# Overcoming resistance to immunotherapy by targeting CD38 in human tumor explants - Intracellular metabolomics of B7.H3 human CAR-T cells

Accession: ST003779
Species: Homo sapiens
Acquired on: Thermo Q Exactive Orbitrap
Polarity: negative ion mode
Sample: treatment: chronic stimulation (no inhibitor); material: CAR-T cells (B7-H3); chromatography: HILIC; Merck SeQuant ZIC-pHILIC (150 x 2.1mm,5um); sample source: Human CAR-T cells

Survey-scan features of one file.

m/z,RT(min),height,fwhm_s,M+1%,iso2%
307.047,8.53,2.2e8,12,10,2
163.024,8.53,2.0e8,16,6,1
306.051,8.53,5.7e7,12,-,-
263.057,8.53,8.8e6,10,9,-
327.056,8.53,6.9e6,13,13,5
299.061,8.53,3.2e6,10,-,-
262.061,8.53,1.7e6,12,-,-
335.042,8.55,1.1e8,18,11,3
334.046,8.55,2.8e7,18,-,-
242.066,8.55,3.9e6,12,13,-
291.052,8.55,3.0e6,7,-,-
277.037,8.57,1.6e6,7,-,-
345.026,8.57,1.4e6,8,-,-
173.009,8.59,3.1e7,8,6,2
115.003,8.59,1.6e7,5,-,-
239.003,8.59,6.4e6,14,-,-
133.014,8.59,2.9e6,14,-,-
202.035,8.59,2.4e6,13,-,-
269.013,8.59,2.4e6,18,-,-
189.040,8.59,1.5e6,13,-,-
334.058,8.61,6.2e6,7,13,-
266.998,8.61,6.1e6,8,-,-
309.045,8.61,4.3e6,9,18,-
344.975,8.61,1.8e6,13,-,-
289.037,8.61,1.7e6,9,-,-
333.062,8.61,1.6e6,8,-,-
362.053,8.63,1.0e7,8,12,-
142.998,8.63,5.3e6,20,-,-
361.057,8.63,2.8e6,8,-,-
317.031,8.63,2.6e6,10,-,-
351.037,8.63,2.2e6,10,-,-
219.050,8.64,7.7e6,21,-,-
144.994,8.64,2.2e6,7,-,-
245.077,8.64,2.1e6,13,-,-
266.001,8.64,1.5e6,9,-,-
144.006,8.66,6.0e6,12,-,-
291.035,8.66,3.4e6,7,-,-
145.014,8.68,1.4e9,10,6,1
115.003,8.68,4.0e7,8,4,1
214.996,8.68,1.9e7,9,6,37
180.990,8.68,1.6e7,9,8,33
161.009,8.68,1.2e7,12,-,-
88.040,8.68,8.9e6,7,5,-
87.008,8.68,7.8e6,8,-,-
71.014,8.68,4.3e6,13,-,-
196.985,8.68,4.2e6,12,7,37
381.078,8.68,1.6e6,8,-,-
294.009,8.70,3.5e6,13,9,-
363.037,8.70,3.3e6,15,14,-
190.035,8.72,1.3e8,13,6,1
145.008,8.72,8.4e6,9,7,-
160.025,8.72,7.9e6,14,-,-
88.004,8.72,7.7e6,15,-,-
99.008,8.72,4.3e6,21,-,-
390.048,8.72,3.3e6,7,17,-
222.991,8.72,2.8e6,12,-,-
226.012,8.72,2.5e6,17,-,-
285.025,8.72,1.9e6,16,16,-
189.051,8.72,1.7e6,15,-,-
118.051,8.74,4.4e6,16,-,-
92.928,8.76,5.6e6,14,-,-
134.046,8.76,2.1e6,12,-,-
391.032,8.76,1.7e6,12,-,-
191.019,8.78,2.3e7,14,7,-
105.019,8.78,3.3e6,20,-,-
85.029,8.78,2.6e6,13,-,-
94.925,8.80,5.0e6,13,-,-
232.924,8.80,2.1e6,9,-,-
286.911,8.82,3.1e6,9,-,-
129.019,8.84,5.0e7,13,6,1
208.934,8.84,1.3e7,9,-,-
123.061,8.84,8.9e6,6,-,-
198.954,8.84,5.5e6,9,-,-
210.931,8.84,5.4e6,10,-,-
252.941,8.84,2.4e6,12,-,-
312.908,8.84,2.2e6,9,22,32
117.019,8.84,1.9e6,31,-,-
172.957,8.84,1.8e6,9,-,-
294.993,8.84,1.8e6,10,-,-
319.006,8.84,1.7e6,7,-,-
199.049,8.84,1.6e6,10,-,-
288.908,8.84,1.5e6,10,-,-
258.920,8.84,1.4e6,9,-,-
197.957,8.84,1.4e6,10,-,-
84.009,8.84,1.4e6,22,-,-
215.032,8.86,3.4e7,9,6,34
96.969,8.86,3.1e7,22,2,40
163.073,8.86,2.8e7,6,-,-
154.062,8.86,3.9e6,6,-,-
439.148,8.86,3.5e6,8,22,-
330.918,8.86,2.5e6,10,28,54
201.017,8.86,2.0e6,8,-,-
291.071,8.86,1.9e6,8,-,-
275.040,8.86,1.9e6,14,-,-
201.051,8.86,1.5e6,7,-,-
231.062,8.87,2.5e7,6,7,2
87.009,8.87,9.2e6,9,-,-
292.072,8.87,8.4e6,9,9,34
174.040,8.87,8.1e6,12,6,-
242.079,8.87,7.2e6,9,8,-
323.061,8.87,3.7e6,8,13,-
89.024,8.87,2.3e6,48,-,-
111.008,8.87,1.9e6,11,-,-
268.017,8.87,1.9e6,18,-,-
379.068,8.87,1.5e6,12,-,-
226.996,8.89,1.6e7,7,6,32
235.045,8.89,2.4e6,9,12,-
305.051,8.89,1.7e6,10,-,-
391.088,8.89,1.6e6,8,19,37
294.082,8.89,1.5e6,11,-,-
335.042,8.91,2.7e6,7,10,29
353.089,8.91,2.4e6,6,18,-
162.839,8.91,1.5e6,9,-,-
337.058,8.93,1.1e7,14,12,-
365.053,8.93,1.1e7,10,14,2
309.063,8.93,4.2e6,14,13,46
171.006,8.93,4.2e6,9,-,-
318.095,8.93,3.2e6,9,10,-
364.056,8.93,2.6e6,9,-,-
197.807,8.93,2.6e6,8,-,-
336.062,8.93,2.5e6,15,-,-
195.810,8.93,1.8e6,8,-,-
222.998,8.95,1.7e6,9,-,-
256.095,8.95,1.5e6,8,-,-
165.040,8.99,3.7e8,11,6,1
269.013,8.99,7.1e6,20,-,-
331.088,8.99,4.0e6,9,13,-
339.074,9.01,2.6e8,9,11,3
338.077,9.01,6.7e7,9,-,-
353.069,9.01,5.4e6,10,14,-
96.970,9.03,5.5e6,13,-,-
353.053,9.05,3.6e6,16,14,-
187.022,9.05,2.4e6,12,7,-
94.980,9.07,1.8e7,15,-,-
307.047,9.07,2.1e6,12,11,-
343.041,9.12,2.9e6,13,12,5
346.991,9.12,2.7e6,9,11,6
87.008,9.12,2.5e6,28,-,-
346.055,9.20,3.3e6,12,12,-
94.980,9.24,1.5e7,6,-,-
245.030,9.26,1.4e6,32,12,-
101.024,9.28,3.4e6,9,-,-
337.041,9.28,1.5e6,50,-,-
145.062,9.30,7.5e6,10,6,-
115.003,9.32,5.3e6,7,-,-
101.024,9.34,3.9e6,13,-,-
119.035,9.34,2.5e6,17,5,13
367.051,9.36,1.5e7,24,14,3
96.969,9.36,1.9e6,20,-,-
124.007,9.39,2.7e7,12,2,4
341.108,9.41,5.9e6,14,14,3
300.039,9.41,1.9e6,12,11,7
359.042,9.43,2.2e7,9,14,3
375.037,9.43,5.5e6,12,14,3
131.046,9.43,1.6e6,10,-,-
339.056,9.43,1.5e6,16,-,-
175.024,9.45,4.1e8,13,7,1
351.056,9.45,1.2e7,12,13,3
115.003,9.45,1.0e7,13,5,1
174.017,9.45,7.8e6,14,-,-
317.031,9.45,6.8e6,12,13,3
358.046,9.45,5.8e6,9,-,-
278.998,9.45,3.6e6,15,6,-
316.035,9.45,1.8e6,12,-,-
374.041,9.45,1.5e6,10,-,-
201.021,9.45,1.5e6,12,-,-
421.096,9.47,5.9e6,13,15,5
114.019,9.47,2.9e6,6,-,-
373.038,9.47,1.9e6,9,-,-
94.980,9.53,1.8e7,22,-,-
186.004,9.53,1.5e7,12,8,1
362.036,9.53,6.9e6,12,15,3
114.019,9.53,4.0e6,5,4,-
261.072,9.55,3.9e6,12,10,-
273.024,9.66,5.1e6,13,13,3
133.014,9.66,1.5e6,49,-,-
171.030,9.68,2.0e6,13,8,-
243.014,9.70,1.5e7,13,10,2
306.076,9.70,5.6e6,14,10,4
309.080,9.70,3.4e6,14,9,5
147.029,9.72,3.4e6,20,-,-
219.050,9.72,1.5e6,14,9,-
214.048,9.80,5.2e6,10,5,-
247.045,9.82,1.8e6,28,-,-
94.980,9.84,1.8e7,21,-,-
101.024,9.84,3.2e6,21,-,-
146.046,9.86,6.0e7,9,6,1
152.059,9.86,1.1e7,10,-,-
128.035,9.86,7.8e6,10,5,-
102.056,9.86,3.1e6,9,6,-
168.027,9.86,2.9e6,10,7,-
315.080,9.86,2.3e6,8,14,-
488.161,9.86,1.7e6,10,18,4
174.040,9.88,1.2e7,9,6,1
275.040,9.88,1.4e6,29,-,-
132.030,10.03,1.6e7,9,4,1
137.040,10.03,1.1e7,9,-,-
75.009,10.05,4.3e6,12,2,-
435.077,10.09,6.2e6,14,18,4
171.006,10.11,9.8e6,10,4,-
